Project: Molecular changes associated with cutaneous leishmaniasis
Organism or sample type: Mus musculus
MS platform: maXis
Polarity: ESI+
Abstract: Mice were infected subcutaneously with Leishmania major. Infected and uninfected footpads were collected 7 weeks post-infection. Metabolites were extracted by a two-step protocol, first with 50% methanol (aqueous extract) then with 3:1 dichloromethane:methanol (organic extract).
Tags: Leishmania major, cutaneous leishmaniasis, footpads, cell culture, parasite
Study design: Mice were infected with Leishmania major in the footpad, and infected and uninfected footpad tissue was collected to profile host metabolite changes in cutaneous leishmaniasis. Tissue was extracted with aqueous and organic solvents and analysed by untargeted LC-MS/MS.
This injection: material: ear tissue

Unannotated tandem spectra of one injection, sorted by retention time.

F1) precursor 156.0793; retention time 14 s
- 81.0473=4.36
- 82.0561=11.40
- 83.0634=34.57
- 93.0481=17.76
- 95.0632=14.28
- 110.0741=100.00
- 156.0791=8.94

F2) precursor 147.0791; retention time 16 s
- 84.0478=100.00
- 84.0838=40.01
- 102.0575=4.03
- 130.0524=24.79
- 130.0878=4.62

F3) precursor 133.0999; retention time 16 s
- 85.0154=5.43
- 87.0573=28.22
- 87.0811=6.24
- 88.0451=4.07
- 90.0581=100.00
- 91.0599=12.48
- 114.0651=4.21
- 115.0718=4.34
- 116.0756=17.91

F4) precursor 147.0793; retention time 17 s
- 84.0477=100.00
- 84.0841=14.64
- 130.0527=14.92

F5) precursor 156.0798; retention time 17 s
- 82.0555=9.29
- 83.0625=42.24
- 93.0479=23.39
- 95.0631=8.16
- 110.0742=100.00
- 111.0738=4.07
- 156.0793=6.69

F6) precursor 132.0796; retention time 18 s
- 85.0540=4.91
- 87.0583=18.01
- 87.0823=8.96
- 90.0580=100.00
- 132.0796=84.96

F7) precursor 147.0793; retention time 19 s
- 84.0478=100.00
- 84.0837=16.04
- 130.0529=15.71

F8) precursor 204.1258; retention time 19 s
- 76.0416=5.41
- 84.0480=14.73
- 84.0839=5.12
- 85.0317=100.00
- 144.1057=9.50
- 204.1259=32.25

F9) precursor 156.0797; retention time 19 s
- 81.0473=8.24
- 82.0554=12.90
- 83.0632=33.47
- 93.0477=11.65
- 95.0624=7.43
- 110.0743=100.00

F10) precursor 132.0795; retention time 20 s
- 84.0476=5.77
- 85.0492=7.37
- 87.0582=10.61
- 90.0580=100.00
- 114.0701=7.09
- 132.0792=60.94

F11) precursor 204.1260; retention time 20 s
- 76.0439=4.45
- 84.0471=13.16
- 84.0836=6.29
- 85.0315=100.00
- 88.0907=4.39
- 145.0526=4.26
- 204.1248=29.86

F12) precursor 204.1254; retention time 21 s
- 84.0474=11.14
- 85.0312=100.00
- 130.0537=7.42
- 144.1039=4.41
- 145.0541=5.88
- 204.1252=26.37

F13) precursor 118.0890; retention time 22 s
- 91.0562=20.69
- 100.1143=17.53
- 118.0875=100.00

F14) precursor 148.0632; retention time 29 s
- 84.0473=100.00
- 84.0826=8.73
- 85.0474=5.29
- 89.0450=4.29
- 91.0344=4.43
- 91.0573=15.88
- 103.0595=4.01
- 105.0459=7.58
- 119.0518=24.74
- 123.9663=4.29

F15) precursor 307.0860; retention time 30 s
- 76.0249=18.16
- 84.0472=100.00
- 85.0455=16.55
- 86.1020=7.24
- 88.0431=7.82
- 116.0181=16.66
- 119.0496=5.06
- 136.0776=13.68
- 142.0322=7.70
- 143.0340=6.44
- 153.0727=5.29
- 155.0685=5.75
- 177.0340=10.46
- 185.0389=11.49
- 190.9619=7.82
- 231.0466=11.38
- 237.9938=5.86
- 267.0567=5.29

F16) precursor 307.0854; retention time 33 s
- 76.0249=43.53
- 80.0585=12.65
- 83.0639=17.94
- 84.0470=100.00
- 85.0443=17.36
- 86.0945=12.94
- 96.0447=17.65
- 112.0228=15.88
- 130.0536=19.70
- 131.0119=11.47
- 156.0668=11.18
- 158.0819=11.18
- 162.0251=11.18
- 164.0370=12.94
- 177.0370=28.25
- 189.0415=12.65
- 231.0485=14.12
- 243.0573=12.65

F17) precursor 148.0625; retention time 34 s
- 84.0477=100.00
- 85.0332=14.83
- 88.9545=10.69
- 118.9647=10.00
- 119.0509=4.48
- 130.0534=10.00

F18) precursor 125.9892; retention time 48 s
- 82.0322=7.09
- 84.9626=100.00
- 102.9733=18.37
- 120.9851=29.93

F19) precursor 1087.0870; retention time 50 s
- 120.0834=15.44
- 247.9370=4.24
- 677.9715=9.36
- 789.9882=7.79
- 922.0104=100.00
- 923.0111=16.48

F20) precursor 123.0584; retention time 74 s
- 80.0525=67.87
- 81.0552=5.26
- 96.0462=23.83
- 98.9556=11.08
- 123.0582=100.00

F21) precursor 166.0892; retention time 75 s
- 79.0579=13.59
- 84.9622=33.37
- 92.0479=4.06
- 93.0747=11.02
- 95.0097=4.49
- 102.9739=9.20
- 103.0563=30.49
- 104.0583=4.06
- 105.0479=4.92
- 118.9439=5.77
- 120.0831=100.00
- 149.1111=4.06

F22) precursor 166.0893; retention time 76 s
- 74.9559=4.20
- 79.0564=7.18
- 84.9620=54.35
- 93.0760=11.52
- 94.9450=4.34
- 102.9733=9.35
- 103.0568=27.64
- 105.0475=6.51
- 107.0543=5.29
- 111.0902=7.04
- 118.9454=5.96
- 120.0837=100.00
- 143.9980=7.72

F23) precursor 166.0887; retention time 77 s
- 77.0428=4.53
- 79.0562=9.68
- 84.9632=57.23
- 93.0724=4.29
- 102.9755=5.02
- 103.0569=43.14
- 107.0519=4.90
- 120.0838=100.00

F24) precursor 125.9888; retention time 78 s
- 84.0817=4.88
- 84.9626=100.00
- 102.9749=14.28
- 110.0257=4.27
- 119.0045=5.13

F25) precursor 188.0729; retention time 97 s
- 90.9499=16.89
- 97.9718=14.87
- 100.9476=31.76
- 108.9604=30.74
- 113.9642=16.55
- 115.0563=18.58
- 117.0734=23.32
- 118.0666=96.97
- 118.9461=100.00
- 119.9555=21.29
- 124.0245=15.20
- 128.9530=20.28
- 136.9550=32.10
- 143.0741=30.74
- 146.0662=72.95
- 147.0671=12.16
- 154.9617=16.55
- 155.0298=11.82

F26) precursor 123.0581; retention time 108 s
- 79.0447=5.50
- 80.0532=85.45
- 96.0493=24.91
- 120.0841=12.94
- 123.0584=100.00

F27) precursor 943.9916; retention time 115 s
- 130.0668=13.11
- 166.9517=11.15
- 345.8992=11.47
- 401.8199=17.38
- 458.8048=8.53
- 509.0162=11.80
- 532.7455=7.87
- 536.3359=11.15
- 550.7740=9.84
- 579.4402=12.46
- 606.0571=7.21
- 614.6794=9.18
- 644.3963=7.21
- 678.8258=9.84
- 769.9936=6.56
- 804.3939=10.49
- 911.9955=8.53
- 943.9943=100.00

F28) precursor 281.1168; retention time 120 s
- 79.0573=30.05
- 90.9530=24.89
- 91.0554=15.88
- 93.0687=15.88
- 95.0879=17.16
- 103.0585=26.17
- 120.0841=100.00
- 121.0284=12.88
- 121.0444=14.16
- 122.0358=13.31
- 180.9486=20.17
- 185.9551=12.88
- 193.9294=12.88
- 200.0769=30.05
- 225.8945=18.46
- 235.1075=14.59
- 250.9268=13.31
- 254.9013=17.60

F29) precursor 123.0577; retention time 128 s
- 80.0529=52.73
- 80.9423=5.04
- 106.0357=7.57
- 107.0746=11.69
- 123.0586=100.00

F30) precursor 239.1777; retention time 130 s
- 79.0583=41.53
- 81.0723=49.10
- 83.0574=15.53
- 84.0493=26.71
- 84.0852=40.06
- 86.1020=22.74
- 93.0469=21.30
- 110.0746=33.20
- 121.0845=11.19
- 123.0969=15.16
- 123.1186=57.42
- 124.1241=13.35
- 138.0965=13.35
- 164.0199=12.63
- 164.0374=11.91
- 166.0894=100.00
- 168.9507=14.44
- 239.1772=82.32

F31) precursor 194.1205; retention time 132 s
- 84.9525=5.22
- 107.0504=40.01
- 109.9589=6.12
- 129.0608=4.08
- 135.0466=100.00
- 136.0495=4.20
- 176.1079=10.21
- 194.1210=25.63

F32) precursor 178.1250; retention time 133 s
- 84.0815=4.42
- 84.9276=4.95
- 91.0566=100.00
- 92.0605=8.03
- 103.0567=6.16
- 105.0485=4.55
- 105.0722=4.68
- 110.0611=5.22
- 119.0541=12.72
- 119.9988=4.95
- 120.0822=8.97
- 131.0044=5.76
- 136.0751=4.42
- 148.0889=5.36

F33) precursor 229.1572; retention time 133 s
- 84.0484=100.00
- 85.0666=14.43
- 86.1000=43.65
- 90.9516=29.91
- 92.9503=16.83
- 97.0790=11.68
- 105.9554=11.68
- 107.0480=11.00
- 116.0743=37.45
- 118.9454=34.01
- 119.0385=11.68
- 121.0872=11.00
- 141.1018=12.37
- 161.0928=11.00
- 168.1397=14.43
- 183.1135=35.40
- 195.1084=15.81
- 210.9791=11.34

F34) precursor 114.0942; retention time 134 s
- 77.0441=7.45
- 79.0579=12.41
- 90.9507=10.16
- 91.0630=8.12
- 92.9532=7.90
- 96.0839=19.19
- 108.9606=13.55
- 114.0941=100.00

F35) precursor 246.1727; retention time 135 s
- 81.0722=7.12
- 83.0872=5.41
- 84.0854=10.25
- 85.0318=100.00
- 86.0363=5.22
- 86.0988=9.50
- 91.0504=4.37
- 109.1064=6.46
- 119.0903=5.03
- 124.0905=5.13
- 187.0973=7.98
- 217.1091=5.41
- 246.1713=33.33

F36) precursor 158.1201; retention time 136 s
- 81.0727=23.10
- 93.0738=9.33
- 95.0888=100.00
- 96.0903=4.20
- 97.0673=4.97
- 141.0953=12.08

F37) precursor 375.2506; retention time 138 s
- 79.0574=15.87
- 81.0730=8.47
- 83.0886=40.23
- 86.0621=6.70
- 97.1045=35.67
- 100.0793=5.14
- 100.1150=8.37
- 107.0880=20.36
- 124.1146=12.81
- 125.0987=38.94
- 135.0823=11.54
- 142.1256=27.93
- 152.1097=14.76
- 153.0933=14.03
- 170.1200=100.00
- 171.1036=5.40
- 171.1233=8.42
- 188.1314=10.21

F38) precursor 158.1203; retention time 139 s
- 74.9408=13.18
- 79.0568=14.01
- 81.0711=27.20
- 85.0674=4.94
- 86.0631=9.34
- 90.9516=7.14
- 95.0888=100.00
- 97.0638=7.69
- 98.0681=8.51
- 104.9688=7.14
- 111.0613=9.89
- 115.9676=8.51
- 123.0796=9.34
- 131.0881=6.32
- 138.9823=8.24

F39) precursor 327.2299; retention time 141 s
- 79.0567=5.33
- 81.0737=8.57
- 83.0891=9.77
- 91.0569=10.11
- 93.0722=21.66
- 95.0883=29.96
- 109.1044=20.46
- 119.0883=8.47
- 122.0995=5.07
- 126.1304=4.94
- 136.1163=12.43
- 137.0983=8.00
- 140.1095=22.78
- 154.1258=100.00
- 155.1307=8.57
- 157.1381=7.18
- 168.1414=13.95
- 171.1525=31.10

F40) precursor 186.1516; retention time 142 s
- 79.0566=17.65
- 81.0730=100.00
- 83.0889=8.32
- 91.0582=7.38
- 95.0881=5.00
- 107.0877=4.01
- 123.1203=15.94
- 133.1033=6.37
- 169.1264=7.10
- 186.1514=7.12

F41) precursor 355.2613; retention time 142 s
- 79.0568=9.83
- 81.0734=33.74
- 83.0883=10.55
- 91.0577=12.67
- 93.0723=12.08
- 95.0885=10.05
- 97.1034=6.80
- 107.0891=9.09
- 109.1051=9.88
- 119.0885=5.43
- 140.1091=7.17
- 154.1254=54.54
- 155.1303=6.03
- 168.1415=100.00
- 171.1521=15.77
- 182.1563=29.08
- 185.1679=19.63
- 355.2611=8.42

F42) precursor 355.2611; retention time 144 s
- 79.0572=9.25
- 81.0732=42.97
- 83.0878=10.72
- 91.0568=14.10
- 93.0731=8.30
- 95.0880=17.19
- 107.0887=11.94
- 109.1053=17.64
- 119.0882=10.69
- 123.1184=8.92
- 154.1252=49.88
- 168.1406=100.00
- 169.1418=13.32
- 171.1515=23.25
- 182.1558=40.14
- 185.1674=14.53
- 199.1834=7.31
- 338.2442=7.45

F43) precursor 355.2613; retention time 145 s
- 79.0571=10.47
- 81.0727=23.50
- 83.0885=6.92
- 91.0569=14.62
- 93.0721=16.83
- 95.0888=26.44
- 109.1044=19.13
- 137.0983=8.44
- 154.1254=60.89
- 155.1302=8.78
- 168.1404=65.53
- 171.1517=20.07
- 182.1559=100.00
- 183.1601=8.93
- 185.1664=15.99
- 199.1845=25.93
- 336.2574=9.05
- 353.2830=11.72

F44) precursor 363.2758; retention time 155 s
- 79.0572=7.18
- 91.0572=7.50
- 93.0377=7.23
- 93.0743=8.83
- 95.0868=4.52
- 118.9986=6.60
- 121.0172=7.93
- 137.0106=33.67
- 138.9900=5.48
- 153.0047=19.52
- 155.0212=38.50
- 156.0241=4.36
- 157.0027=12.18
- 171.0164=100.00
- 172.0213=9.20
- 189.0294=4.90
- 217.1479=4.04
- 251.1542=4.79

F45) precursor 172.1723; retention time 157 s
- 77.0077=1.82
- 81.0732=1.49
- 87.9389=1.57
- 88.0804=18.85
- 93.0727=1.98
- 95.0895=5.87
- 102.0939=17.03
- 103.0980=3.06
- 116.1108=2.98
- 127.0020=3.06
- 130.0799=4.05
- 143.0907=2.23
- 155.1335=3.64
- 172.1721=100.00

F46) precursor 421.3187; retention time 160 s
- 85.0311=36.01
- 125.0736=9.15
- 208.1465=14.16
- 209.1311=14.06
- 218.1303=8.06
- 275.1781=5.56
- 292.2038=26.46
- 293.1883=8.96
- 302.1875=20.87
- 376.2610=100.00
- 377.2645=24.58
- 394.2728=7.13

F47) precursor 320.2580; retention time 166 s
- 81.0728=14.64
- 84.0494=11.21
- 84.0811=13.09
- 95.0525=11.84
- 102.0898=11.21
- 106.0755=11.21
- 121.1034=12.77
- 130.0796=12.46
- 148.1101=13.09
- 153.9953=9.97
- 199.1467=18.38
- 199.9400=13.09
- 199.9573=12.15
- 214.9693=12.46
- 233.9252=20.56
- 304.1519=11.84
- 318.2434=23.68
- 320.2580=100.00

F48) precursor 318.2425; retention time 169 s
- 85.0672=14.34
- 86.0719=12.40
- 93.0743=18.60
- 95.0538=12.02
- 95.0904=13.18
- 125.1024=13.95
- 146.0645=12.40
- 149.1359=12.02
- 150.0723=12.40
- 159.1214=13.95
- 161.1416=12.02
- 162.1005=12.02
- 163.1181=15.89
- 210.9586=15.11
- 261.1492=12.79
- 287.0115=12.40
- 301.2159=14.73
- 318.2452=100.00

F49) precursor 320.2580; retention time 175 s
- 86.0986=11.77
- 98.9885=9.63
- 111.0794=8.02
- 120.0865=8.83
- 123.0824=6.68
- 125.0039=7.75
- 133.0988=7.22
- 143.0862=6.41
- 148.9778=8.83
- 184.0772=6.68
- 187.1266=6.41
- 216.1082=8.56
- 224.0024=6.15
- 234.1165=8.02
- 241.0027=5.88
- 269.0080=8.02
- 300.2334=8.56
- 320.2589=100.00

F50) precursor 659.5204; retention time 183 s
- 79.0573=23.32
- 81.0732=100.00
- 82.0763=19.73
- 83.0536=10.62
- 83.0881=23.58
- 91.0578=17.65
- 93.0716=32.69
- 95.0892=33.37
- 97.1049=17.10
- 107.0884=36.55
- 109.1039=91.75
- 110.1069=16.97
- 119.0865=12.55
- 125.0970=17.10
- 155.1120=23.72
- 171.1200=11.04
- 173.1184=24.28
- 184.0750=23.58

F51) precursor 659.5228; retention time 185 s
- 79.0595=13.01
- 81.0731=74.95
- 83.0897=22.17
- 86.0645=29.15
- 95.0635=10.85
- 95.0884=26.03
- 107.0866=24.10
- 109.1044=100.00
- 119.0881=16.63
- 121.1054=12.29
- 123.0732=10.12
- 123.1209=17.59
- 125.0030=25.29
- 135.1232=10.60
- 155.1110=16.87
- 173.1186=26.03
- 177.1270=11.57
- 184.0781=68.65

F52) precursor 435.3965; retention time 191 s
- 81.0743=12.17
- 83.0879=7.79
- 91.0569=5.42
- 93.0717=10.78
- 95.0876=15.09
- 107.0883=6.54
- 109.1035=15.09
- 110.0996=5.15
- 111.0830=5.22
- 119.0877=13.64
- 121.1030=5.01
- 126.1306=4.52
- 136.1137=11.33
- 137.0991=4.17
- 154.1251=100.00
- 155.1301=12.03
- 171.1525=29.61
- 435.3984=6.95

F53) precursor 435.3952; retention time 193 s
- 79.0574=8.66
- 81.0745=9.59
- 82.0693=6.08
- 91.0588=16.49
- 93.0715=8.87
- 95.0538=4.43
- 95.0879=12.48
- 96.0828=5.67
- 109.1031=20.62
- 119.0901=15.15
- 126.1317=4.43
- 154.1250=100.00
- 155.1261=15.67
- 158.1217=4.95
- 171.1504=46.48
- 172.1524=5.36
- 418.3424=4.53
- 435.3929=11.13

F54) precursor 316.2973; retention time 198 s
- 79.0593=4.85
- 88.0776=20.40
- 93.0755=4.97
- 102.0960=8.83
- 105.0505=5.60
- 143.0180=4.60
- 198.0238=6.09
- 236.2415=6.09
- 256.2665=100.00
- 257.2691=21.14

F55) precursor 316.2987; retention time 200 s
- 83.0645=9.21
- 88.0796=7.93
- 93.9612=5.37
- 95.9549=12.02
- 97.1079=8.18
- 102.0935=5.63
- 114.0966=14.83
- 152.0658=10.74
- 186.1916=7.42
- 198.1036=6.65
- 207.0299=6.90
- 211.9349=8.70
- 254.2549=8.44
- 256.2670=100.00
- 257.2661=5.11
- 261.1576=8.70
- 306.1587=7.93

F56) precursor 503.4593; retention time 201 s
- 79.0581=11.80
- 81.0727=100.00
- 82.0741=10.75
- 84.0841=15.54
- 95.0889=37.50
- 109.1021=11.47
- 110.0630=21.24
- 110.1048=5.97
- 119.0878=8.13
- 123.1196=86.82
- 124.1237=6.36
- 125.0988=5.83
- 364.3192=23.80
- 402.3750=6.43
- 430.3690=58.45
- 431.3735=14.62
- 432.3906=9.31
- 503.4577=47.61

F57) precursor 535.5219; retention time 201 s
- 79.0568=4.32
- 81.0735=5.71
- 83.0887=11.32
- 88.0785=4.43
- 93.0726=4.11
- 95.0891=6.10
- 97.1044=4.30
- 256.2652=100.00
- 257.2690=11.64
- 282.2809=5.68

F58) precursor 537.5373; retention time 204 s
- 79.0568=6.96
- 83.0887=7.43
- 86.0633=6.21
- 88.0795=14.00
- 97.1045=6.57
- 102.0947=4.21
- 116.1100=4.96
- 247.2445=5.98
- 256.2665=100.00
- 257.2718=14.26
- 265.2538=5.19
- 282.2806=11.30

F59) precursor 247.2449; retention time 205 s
- 79.0587=78.47
- 81.0723=28.98
- 83.0622=16.92
- 91.0569=17.43
- 93.0722=100.00
- 95.0365=7.69
- 95.0900=33.59
- 105.0459=13.59
- 105.0754=17.18
- 106.0523=8.72
- 107.0857=14.10
- 121.1042=23.58
- 122.1063=7.95
- 124.0884=42.55
- 135.1201=27.44
- 146.1171=8.20
- 149.1375=9.74
- 247.2447=38.96

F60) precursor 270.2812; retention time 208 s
- 81.0746=1.89
- 83.0883=3.28
- 85.0540=1.96
- 85.1048=1.96
- 86.0637=2.02
- 88.0776=11.36
- 93.9560=3.98
- 102.0925=10.23
- 103.0956=1.77
- 109.0673=1.89
- 109.0991=1.77
- 115.9792=1.89
- 116.1116=4.04
- 119.0669=2.65
- 134.9830=3.09
- 162.9918=2.02
- 175.1493=1.77
- 270.2817=100.00

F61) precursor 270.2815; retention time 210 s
- 81.0667=3.95
- 84.0631=3.65
- 88.0802=23.61
- 92.0512=3.04
- 100.1160=4.86
- 107.0877=3.04
- 109.0669=2.84
- 111.0851=3.95
- 116.1119=4.36
- 117.9929=2.74
- 129.0702=2.84
- 139.1174=3.65
- 144.1405=7.09
- 148.0867=3.14
- 161.1062=3.24
- 162.9944=3.85
- 186.1866=3.65
- 270.2823=100.00

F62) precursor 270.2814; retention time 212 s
- 88.0793=12.28
- 95.0875=8.55
- 97.0709=5.26
- 116.9893=7.02
- 132.0146=11.40
- 135.0847=11.84
- 144.0020=4.39
- 148.9441=7.46
- 161.1327=6.36
- 173.0121=7.02
- 186.1810=7.46
- 228.2361=8.99
- 231.1239=4.61
- 270.2825=100.00

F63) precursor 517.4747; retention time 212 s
- 79.0586=14.17
- 81.0723=89.60
- 82.0677=10.06
- 84.0835=21.18
- 95.0534=4.91
- 95.0880=21.50
- 96.0933=5.72
- 97.1056=5.40
- 100.0414=6.36
- 110.0637=12.24
- 123.1202=100.00
- 378.3379=14.65
- 379.3354=5.07
- 380.3522=6.36
- 416.3982=9.74
- 444.3849=52.34
- 445.3861=18.27
- 517.4745=51.61

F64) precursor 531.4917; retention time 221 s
- 79.0571=10.34
- 81.0732=84.81
- 82.0702=6.33
- 83.0881=18.68
- 84.0834=16.98
- 93.0736=10.02
- 95.0879=27.00
- 96.0910=15.19
- 110.0624=23.21
- 112.0412=6.22
- 123.1208=100.00
- 124.1234=7.91
- 140.1459=7.17
- 392.3558=18.57
- 458.4013=47.90
- 459.4023=15.41
- 460.4075=11.82
- 531.4892=36.40

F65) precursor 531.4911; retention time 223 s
- 79.0572=13.96
- 80.0562=6.30
- 81.0733=74.41
- 82.0692=11.62
- 84.0836=29.27
- 95.0893=34.06
- 107.0875=5.58
- 110.0631=37.57
- 123.1192=95.21
- 138.0915=7.57
- 392.3557=22.89
- 394.3656=9.46
- 430.4022=10.63
- 431.4066=6.85
- 458.4023=71.24
- 459.4034=34.50
- 460.4188=22.79
- 531.4879=100.00

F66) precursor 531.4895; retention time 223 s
- 79.0565=18.18
- 81.0730=93.85
- 84.0836=33.52
- 95.0875=34.67
- 97.1063=8.13
- 109.0692=6.21
- 109.1020=8.44
- 110.0627=29.52
- 123.1195=93.41
- 124.1236=7.82
- 392.3538=25.22
- 393.3567=7.90
- 430.4051=7.06
- 458.3993=61.67
- 459.4048=19.25
- 460.4181=17.57
- 461.4185=12.04
- 531.4891=100.00

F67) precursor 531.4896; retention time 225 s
- 81.0729=82.86
- 82.0712=7.37
- 83.0900=5.37
- 93.0722=7.18
- 95.0892=28.00
- 97.1040=6.67
- 109.1036=8.34
- 110.0640=23.41
- 123.1198=100.00
- 346.3151=4.72
- 392.3518=15.14
- 394.3695=5.69
- 412.3951=7.12
- 458.4029=42.63
- 459.4008=22.51
- 460.4193=12.61
- 461.4181=8.80
- 531.4901=37.96

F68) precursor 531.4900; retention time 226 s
- 79.0565=9.25
- 81.0730=76.03
- 83.0512=9.25
- 84.0838=53.32
- 93.0747=16.66
- 95.0879=23.55
- 109.1037=13.66
- 110.0622=25.27
- 123.0827=10.00
- 123.1191=77.98
- 392.3538=34.62
- 430.4036=12.26
- 431.4136=8.17
- 458.3987=100.00
- 459.4007=36.67
- 460.4200=20.53
- 461.4218=10.97
- 531.4926=72.90

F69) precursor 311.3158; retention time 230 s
- 79.0572=59.29
- 81.0727=70.54
- 83.0525=31.04
- 83.0883=100.00
- 86.0635=28.64
- 91.0565=30.66
- 93.0726=63.29
- 95.0876=55.12
- 97.0687=29.18
- 97.1036=48.64
- 107.0875=35.49
- 121.1056=32.63
- 125.0988=29.46
- 135.1212=49.48
- 275.2755=35.77
- 293.2868=67.29
- 294.2916=30.30
- 311.3144=48.48

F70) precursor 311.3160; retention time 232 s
- 79.0571=37.73
- 81.0732=53.97
- 83.0522=16.57
- 83.0886=100.00
- 86.0628=28.67
- 91.0571=17.80
- 93.0725=30.75
- 95.0886=47.51
- 97.0676=29.05
- 97.1052=19.03
- 100.0795=17.73
- 107.0884=18.58
- 109.1036=17.53
- 121.1041=27.38
- 135.1185=24.08
- 275.2752=26.98
- 293.2875=36.31
- 311.3173=39.68

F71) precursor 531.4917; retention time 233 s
- 81.0362=17.70
- 81.0724=63.92
- 82.0682=17.70
- 84.0843=73.44
- 90.0470=16.06
- 95.0544=14.76
- 95.0890=51.81
- 110.0606=14.10
- 111.0704=13.44
- 123.1192=100.00
- 155.0808=15.73
- 389.3044=14.43
- 392.3564=14.10
- 394.3745=17.70
- 458.4073=49.83
- 459.4015=34.77
- 460.4178=20.98
- 531.4876=53.76

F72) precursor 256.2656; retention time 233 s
- 79.0574=2.76
- 84.0835=15.48
- 85.0875=2.31
- 85.1087=2.83
- 88.0785=2.12
- 92.9518=2.31
- 102.0954=3.34
- 107.0856=0.77
- 116.1105=1.35
- 119.9544=1.35
- 126.1331=3.21
- 134.9909=1.67
- 145.8803=1.93
- 184.0301=1.73
- 217.9283=1.28
- 233.8999=1.09
- 239.2582=1.22
- 256.2648=100.00

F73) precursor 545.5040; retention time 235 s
- 79.0584=19.85
- 81.0731=78.03
- 82.0760=29.03
- 84.0850=58.64
- 86.0984=9.77
- 93.0733=15.34
- 95.0886=53.86
- 109.0674=13.83
- 109.1061=11.28
- 110.0620=29.93
- 122.9377=8.42
- 123.1192=100.00
- 406.3840=11.58
- 426.3893=9.02
- 472.4160=52.34
- 473.4210=30.52
- 543.4818=11.13
- 545.5096=58.94

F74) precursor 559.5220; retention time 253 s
- 79.0568=21.46
- 81.0733=95.75
- 82.0669=37.13
- 83.0881=17.04
- 84.0844=42.41
- 93.0687=11.24
- 95.0885=55.18
- 97.1044=12.10
- 109.1045=23.34
- 110.0626=23.17
- 123.1183=100.00
- 196.1364=8.18
- 225.0438=7.67
- 486.4310=43.26
- 487.4317=25.05
- 488.4461=8.52
- 544.5138=7.84
- 559.5237=72.41
